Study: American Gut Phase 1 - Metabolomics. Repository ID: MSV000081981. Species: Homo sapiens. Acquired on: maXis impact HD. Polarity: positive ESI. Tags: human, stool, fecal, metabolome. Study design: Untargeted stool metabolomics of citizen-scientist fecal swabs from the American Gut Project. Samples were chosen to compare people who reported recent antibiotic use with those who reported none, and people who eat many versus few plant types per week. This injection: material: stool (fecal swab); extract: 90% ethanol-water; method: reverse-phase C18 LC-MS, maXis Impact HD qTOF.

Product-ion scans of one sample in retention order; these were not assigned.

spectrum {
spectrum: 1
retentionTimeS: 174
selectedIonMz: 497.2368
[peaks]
83.049:16
89.062:15
90.065:13
155.071:36
171.030:16
173.082:12
195.123:25
215.002:12
217.099:13
222.993:13
233.068:13
241.002:18
259.014:16
271.102:23
285.024:12
303.041:15
416.974:13
421.066:13
442.650:15
495.243:35
495.298:100
497.235:999
}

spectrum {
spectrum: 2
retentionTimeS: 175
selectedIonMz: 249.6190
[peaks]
89.058:107
117.053:56
126.043:60
139.047:79
145.017:336
148.056:71
161.063:344
163.029:172
181.038:77
183.078:171
189.045:135
196.089:57
204.080:55
205.092:400
207.057:378
218.095:96
225.062:54
226.070:51
227.105:999
228.103:69
231.053:49
233.070:316
}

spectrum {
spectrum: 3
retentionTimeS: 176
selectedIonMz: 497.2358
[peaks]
437.236:107
438.238:22
495.241:999
497.239:117
}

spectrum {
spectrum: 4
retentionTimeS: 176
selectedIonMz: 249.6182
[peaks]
117.037:95
139.052:235
145.018:411
153.076:89
155.116:95
156.127:108
157.808:95
161.068:588
163.025:303
175.075:100
179.883:141
181.035:133
183.083:165
189.044:298
205.089:317
205.867:108
206.092:114
207.052:393
215.058:95
225.098:100
227.102:999
233.069:563
}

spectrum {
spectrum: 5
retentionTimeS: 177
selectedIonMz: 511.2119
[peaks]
89.061:17
124.110:19
187.034:37
207.059:32
285.109:22
328.805:29
388.347:21
393.199:37
451.172:22
451.214:170
452.215:19
507.270:22
509.104:19
509.222:847
511.213:999
}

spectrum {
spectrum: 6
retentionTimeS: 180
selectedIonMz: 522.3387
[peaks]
87.043:23
89.059:305
133.085:334
177.111:188
221.138:60
265.164:41
309.189:27
353.216:21
415.254:22
459.280:29
503.306:999
504.310:216
505.312:46
520.333:905
522.340:50
}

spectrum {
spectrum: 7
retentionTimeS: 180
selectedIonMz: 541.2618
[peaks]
111.042:9
138.085:7
142.120:7
155.071:11
173.136:7
177.107:7
182.078:11
203.016:7
207.223:11
226.998:7
274.122:8
305.152:9
306.157:8
323.255:8
393.209:11
397.089:7
432.118:8
461.084:9
481.205:8
539.222:15
539.258:21
541.263:999
}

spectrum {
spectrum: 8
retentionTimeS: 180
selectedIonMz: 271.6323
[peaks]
89.057:111
139.048:72
145.018:159
146.020:63
156.010:56
161.065:331
163.026:326
174.071:145
175.015:48
183.077:522
189.042:227
195.156:68
196.085:92
205.088:262
207.055:401
218.099:70
227.106:341
231.050:53
233.070:395
249.117:999
251.078:255
259.086:93
}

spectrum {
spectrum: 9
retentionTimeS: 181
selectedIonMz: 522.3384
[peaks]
87.043:40
89.059:417
133.085:442
134.089:34
177.112:216
221.139:69
265.165:35
309.191:29
415.253:21
459.281:29
503.307:999
504.310:232
505.312:51
520.332:885
522.339:45
}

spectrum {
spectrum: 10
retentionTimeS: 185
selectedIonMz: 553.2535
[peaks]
134.089:7
178.117:5
179.120:5
180.119:6
393.208:11
437.236:65
438.241:10
495.241:149
496.240:28
497.237:5
533.270:6
550.291:9
550.336:15
551.300:7
551.353:5
553.246:999
}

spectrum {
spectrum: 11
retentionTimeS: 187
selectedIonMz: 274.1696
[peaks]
89.057:999
102.066:172
124.072:184
124.993:125
133.084:660
141.994:155
155.099:184
164.107:161
175.137:190
176.988:119
177.114:345
184.085:149
187.050:167
193.096:161
226.976:119
227.146:178
232.084:137
256.196:119
271.195:95
}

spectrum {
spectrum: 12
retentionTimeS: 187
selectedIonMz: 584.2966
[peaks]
525.289:462
526.292:127
584.297:999
}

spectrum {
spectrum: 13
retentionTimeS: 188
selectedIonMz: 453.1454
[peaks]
96.041:47
126.090:122
136.074:112
137.075:48
138.090:219
154.085:730
155.085:50
156.103:82
317.131:32
345.127:34
363.133:49
365.134:39
371.142:45
387.130:56
388.139:31
389.143:184
405.142:999
406.147:185
407.147:255
408.148:56
435.137:80
453.147:125
}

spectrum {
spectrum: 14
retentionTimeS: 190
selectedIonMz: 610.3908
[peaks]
89.059:208
133.085:232
177.112:93
221.139:32
591.359:461
592.361:138
593.366:29
608.385:999
610.392:62
}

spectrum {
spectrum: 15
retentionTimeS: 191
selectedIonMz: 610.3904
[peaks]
89.059:193
133.085:232
177.111:91
221.136:34
591.359:423
592.362:124
593.368:27
608.385:999
610.392:71
}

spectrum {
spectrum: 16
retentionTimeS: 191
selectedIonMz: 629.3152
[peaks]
315.156:27
569.316:196
570.321:42
571.320:22
627.320:999
629.315:669
}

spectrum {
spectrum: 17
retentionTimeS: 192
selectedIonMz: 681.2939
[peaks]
243.058:29
282.103:23
402.098:26
403.106:26
429.457:23
445.547:21
469.676:22
471.729:22
521.264:31
565.287:69
569.167:23
599.427:20
613.345:96
614.347:66
615.362:24
623.238:21
623.290:156
624.286:51
646.326:20
678.322:29
678.390:29
681.295:999
}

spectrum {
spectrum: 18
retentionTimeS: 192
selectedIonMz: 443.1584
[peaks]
89.057:50
101.061:45
112.111:793
126.094:91
133.087:61
170.080:78
171.115:46
191.091:45
206.056:106
224.069:276
359.133:129
361.146:151
363.170:559
364.175:47
365.167:45
377.151:394
379.148:87
409.243:54
427.262:52
441.132:46
441.150:61
443.162:999
}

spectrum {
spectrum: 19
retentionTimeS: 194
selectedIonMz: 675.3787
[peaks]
87.045:57
89.058:174
90.063:25
99.044:25
111.045:45
133.084:240
134.090:25
155.072:80
177.110:54
199.104:21
261.132:47
287.151:33
305.158:41
309.188:23
349.195:33
569.307:21
631.352:23
651.046:23
659.321:32
673.340:999
673.767:22
675.380:445
}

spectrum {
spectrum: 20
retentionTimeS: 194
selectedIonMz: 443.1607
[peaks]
110.057:45
110.093:44
112.112:594
133.085:81
140.102:66
177.110:49
224.068:98
234.051:49
235.156:41
252.060:37
343.139:32
361.148:60
363.168:279
364.178:64
365.166:80
366.169:37
377.144:44
378.147:45
398.939:35
416.065:29
441.161:145
443.162:999
}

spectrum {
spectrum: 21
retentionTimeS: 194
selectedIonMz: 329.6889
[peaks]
85.086:41
89.059:999
90.065:75
117.087:45
122.061:41
133.083:381
134.091:66
144.077:539
159.112:50
166.067:71
166.091:392
167.094:128
177.111:294
188.105:58
210.113:60
219.079:43
221.140:167
225.086:43
239.155:46
309.191:78
318.916:54
329.690:49
}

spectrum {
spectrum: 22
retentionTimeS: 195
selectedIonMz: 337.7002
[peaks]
89.059:999
133.087:556
134.087:93
144.077:721
166.091:494
174.072:133
177.114:203
188.102:506
189.046:185
196.086:137
197.111:99
207.053:211
210.117:290
221.143:92
227.113:91
233.071:280
254.147:88
277.099:333
307.181:92
315.156:120
321.123:123
329.188:124
}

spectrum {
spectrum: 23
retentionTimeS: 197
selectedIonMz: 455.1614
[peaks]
89.061:31
111.041:23
133.087:28
138.092:41
140.107:922
141.110:61
156.101:24
171.075:20
224.075:35
252.061:27
319.136:22
331.139:31
373.154:83
375.130:20
389.143:24
391.162:999
392.165:199
393.157:260
394.166:60
407.157:46
439.157:28
455.159:73
}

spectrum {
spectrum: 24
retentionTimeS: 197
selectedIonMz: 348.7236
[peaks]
80.054:80
87.042:58
89.059:999
90.062:68
102.067:80
124.079:117
133.085:953
134.086:47
144.078:208
146.092:100
155.098:249
164.105:50
166.088:128
177.112:705
188.102:116
199.126:114
221.139:262
243.153:58
265.159:53
318.198:42
340.207:108
347.167:156
}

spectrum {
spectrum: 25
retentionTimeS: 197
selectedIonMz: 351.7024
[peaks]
89.059:999
90.064:59
122.065:76
133.085:693
134.090:45
144.077:579
151.069:33
151.101:36
166.090:625
168.051:56
173.078:34
175.095:106
177.111:178
178.114:49
181.062:36
188.103:279
210.117:167
221.137:149
244.160:33
276.155:34
287.142:44
349.182:53
}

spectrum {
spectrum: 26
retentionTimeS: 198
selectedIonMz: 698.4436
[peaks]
87.044:31
89.059:245
133.085:236
177.112:105
679.410:226
680.413:87
696.438:999
698.443:83
}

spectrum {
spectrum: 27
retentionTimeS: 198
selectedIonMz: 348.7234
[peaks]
80.054:68
87.043:44
89.058:999
90.066:51
102.066:117
124.079:103
131.070:49
133.085:903
134.088:52
144.077:265
146.093:70
155.099:290
166.090:195
177.112:532
188.102:131
199.124:164
210.121:71
221.137:159
243.152:75
265.162:52
340.211:171
347.166:86
}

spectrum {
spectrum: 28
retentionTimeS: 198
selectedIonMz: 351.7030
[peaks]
87.044:35
89.059:999
90.064:39
107.068:33
133.084:527
134.090:55
135.089:33
144.077:429
146.044:35
146.093:46
166.089:659
175.098:61
177.111:215
179.133:38
188.102:264
210.116:128
221.137:145
226.915:39
232.132:87
283.177:58
305.127:34
331.172:33
}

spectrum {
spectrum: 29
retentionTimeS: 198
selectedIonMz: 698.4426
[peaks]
87.044:26
89.059:238
133.085:236
177.111:82
221.137:27
679.410:276
680.412:82
681.413:25
696.438:999
698.445:84
}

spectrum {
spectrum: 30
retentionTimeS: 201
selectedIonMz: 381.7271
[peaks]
87.043:73
89.059:999
90.062:66
102.068:57
133.086:748
134.090:71
144.076:283
155.099:69
166.090:601
177.112:297
188.102:323
199.124:73
210.117:298
221.138:137
232.128:141
241.136:65
254.143:82
276.156:76
362.224:77
362.723:90
373.214:459
373.716:129
}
